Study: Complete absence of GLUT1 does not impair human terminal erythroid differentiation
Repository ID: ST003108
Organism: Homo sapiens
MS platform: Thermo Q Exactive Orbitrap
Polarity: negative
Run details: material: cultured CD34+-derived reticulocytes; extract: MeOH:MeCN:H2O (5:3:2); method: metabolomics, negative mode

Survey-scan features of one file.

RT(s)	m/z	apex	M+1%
4	445.0845	1.7e3	-
4	162.9668	8.2e3	-
4	91.0283	2.3e3	-
4	167.0190	2.1e3	-
4	215.0918	1.7e3	-
4	186.0632	1.5e3	-
4	163.0389	1.4e3	-
5	174.8599	1.9e3	-
6	99.0053	1.3e4	-
6	304.9641	2.1e3	-
6	280.9571	1.8e3	-
6	154.0498	1.6e3	-
7	115.0750	1.2e4	-
7	463.1135	2.3e3	-
7	189.0296	1.6e3	-
7	180.9510	1.4e3	-
7	167.0703	1.3e3	-
7	121.0430	1.3e3	-
7	196.9028	2.1e3	-
7	246.8903	1.4e3	-
7	168.9719	1.3e3	-
8	293.1757	1.4e3	-
8	134.9717	8.7e3	-
8	162.9668	8.2e3	-
8	269.2483	1.5e3	-
8	119.0335	1.5e3	-
8	297.2433	1.4e3	-
9	817.1575	1.6e3	-
9	346.0557	1.3e3	-
10	96.9680	2.2e4	-
10	176.8866	1.9e3	-
10	220.9357	1.6e3	-
10	107.0235	1.3e3	-
10	169.1223	1.3e3	-
10	91.0285	2.2e3	-
10	128.9581	1.3e3	-
11	144.0735	1.4e3	-
11	290.9241	1.8e3	-
11	656.1599	1.6e3	-
11	261.0253	1.5e3	-
12	118.9253	5.2e3	-
12	230.0455	1.3e3	-
12	248.8947	1.9e3	-
13	240.0638	1.9e3	-
13	581.1401	1.7e3	-
13	216.0541	1.6e3	-
13	172.8887	1.6e3	-
14	76.9684	9.8e3	-
14	87.0184	2.3e3	-
14	127.0135	1.8e3	-
14	140.9845	1.7e3	-
14	125.0594	1.6e3	-
14	113.9875	1.6e3	-
14	108.0440	1.6e3	-
14	176.8831	1.5e3	-
14	108.0195	1.4e3	-
14	196.9885	1.3e3	-
14	137.0231	4.9e3	-
14	149.0595	2.0e3	-
14	119.0335	1.9e3	-
14	125.0230	1.7e3	-
14	174.8599	1.6e3	-
14	228.2044	1.4e3	-
15	683.1722	2.6e3	60
15	731.1767	2.2e3	-
15	231.1750	1.5e3	-
15	153.0909	1.4e3	-
16	72.9915	2.4e3	-
16	139.9093	1.4e3	-
16	351.2028	2.1e3	-
16	108.0201	1.6e3	-
16	100.9977	1.4e3	-
17	118.8983	6.6e3	-
17	104.9523	4.3e3	-
17	132.9221	4.3e3	-
17	90.0082	3.4e3	-
17	97.0392	1.9e3	-
17	97.0279	1.8e3	-
17	246.8903	1.7e3	-
17	147.0268	1.6e3	-
17	168.9719	1.4e3	-
17	231.0213	1.3e3	-
17	144.0734	1.3e3	-
18	197.1175	1.5e3	-
18	141.0696	1.5e3	-
18	135.8934	1.7e4	-
18	99.0049	1.2e4	-
18	118.9253	6.4e3	-
19	158.8919	6.9e3	-
19	156.9896	1.6e3	-
19	201.1124	1.6e3	-
19	96.9867	1.5e3	-
19	198.8962	1.3e3	-
19	152.9699	1.3e3	-
19	91.0278	1.4e3	-
20	258.9422	2.2e3	-
20	120.8953	2.1e3	-
20	261.0253	1.9e3	-
20	143.0337	1.4e3	-
20	209.0036	1.4e3	-
20	126.0546	1.3e3	-
20	96.9680	2.0e4	-
20	102.9553	1.0e4	-
20	162.9669	9.0e3	-
20	152.9769	3.7e3	-
20	123.0549	2.0e3	-
20	224.9333	2.0e3	-
20	115.0498	1.9e3	-
20	147.0187	1.8e3	-
20	140.9847	1.7e3	-
20	206.9281	1.4e3	-
21	114.9326	1.5e4	-
21	134.9717	8.9e3	-
21	266.9412	2.3e3	-
21	272.9006	2.3e3	-
21	227.1647	1.6e3	-
21	216.0541	1.6e3	-
21	157.9200	1.5e3	-
21	99.0072	1.9e3	-
21	212.8488	1.7e3	-
21	178.8579	1.6e3	-
21	352.9456	1.6e3	-
21	164.9625	1.5e3	-
21	142.9481	1.3e3	-
21	131.0156	1.3e3	-
22	184.9150	1.8e3	-
22	198.9176	1.5e3	-
22	128.9581	1.4e3	-
22	805.1047	1.4e3	-
23	167.0366	5.8e3	-
23	377.0037	2.3e3	-
23	224.0318	1.9e3	-
23	250.1444	1.8e3	-
23	206.9491	1.7e3	-
23	113.9875	1.7e3	-
23	221.1209	1.4e3	-
24	139.9093	1.6e3	-
24	202.9518	1.5e3	-
24	116.9581	1.3e3	-
24	74.9916	3.1e3	-
24	246.8905	1.7e3	-
25	198.8653	1.7e3	-
25	254.9970	1.4e3	-
25	163.0219	1.7e3	-
25	187.1329	1.5e3	-
26	150.8883	1.3e4	-
26	158.9774	1.2e4	13
26	134.9717	7.9e3	-
26	118.9254	6.2e3	-
26	152.8854	5.5e3	-
26	74.9922	3.0e3	-
26	655.1592	2.4e3	-
26	804.1055	1.7e3	-
26	96.9867	1.7e3	-
26	151.8885	1.6e3	-
26	138.9862	1.6e3	-
26	508.1224	1.5e3	-
26	178.8578	1.5e3	-
26	159.9380	2.3e3	-
26	581.1403	2.1e3	-
26	194.9390	1.4e3	-
26	172.8886	1.3e3	-
27	91.0206	8.0e3	-
27	684.1729	1.8e3	-
27	180.9882	1.6e3	-
27	88.0024	1.6e3	-
27	805.1059	1.5e3	-
27	893.1557	1.3e3	-
27	314.0776	5.5e3	-
27	269.8608	1.7e3	-
28	119.0335	1.7e3	-
28	188.0095	1.4e3	-
29	162.9668	9.4e3	-
29	174.9552	7.3e3	-
29	146.9600	4.9e3	-
29	186.0632	1.9e3	-
29	177.8589	1.7e3	-
29	173.9564	1.7e3	-
29	216.8530	1.7e4	-
29	184.0474	2.8e3	-
29	140.9847	1.9e3	-
29	221.1210	1.6e3	-
30	441.9689	1.9e4	-
30	358.0179	1.9e4	-
30	410.0313	5.1e3	-
30	196.0605	4.5e4	-
30	96.9679	2.7e4	-
30	629.9856	1.6e4	-
30	647.1308	1.3e4	-
30	679.0847	1.2e4	-
30	85.0277	6.8e3	-
30	682.0400	2.2e4	-
30	346.8666	2.0e4	-
30	294.9930	1.8e4	-
30	520.0741	1.7e4	-
30	849.0378	1.6e4	-
30	115.0750	1.6e4	-
30	601.0090	1.5e4	-
30	625.1475	1.5e4	-
30	827.0573	1.5e4	-
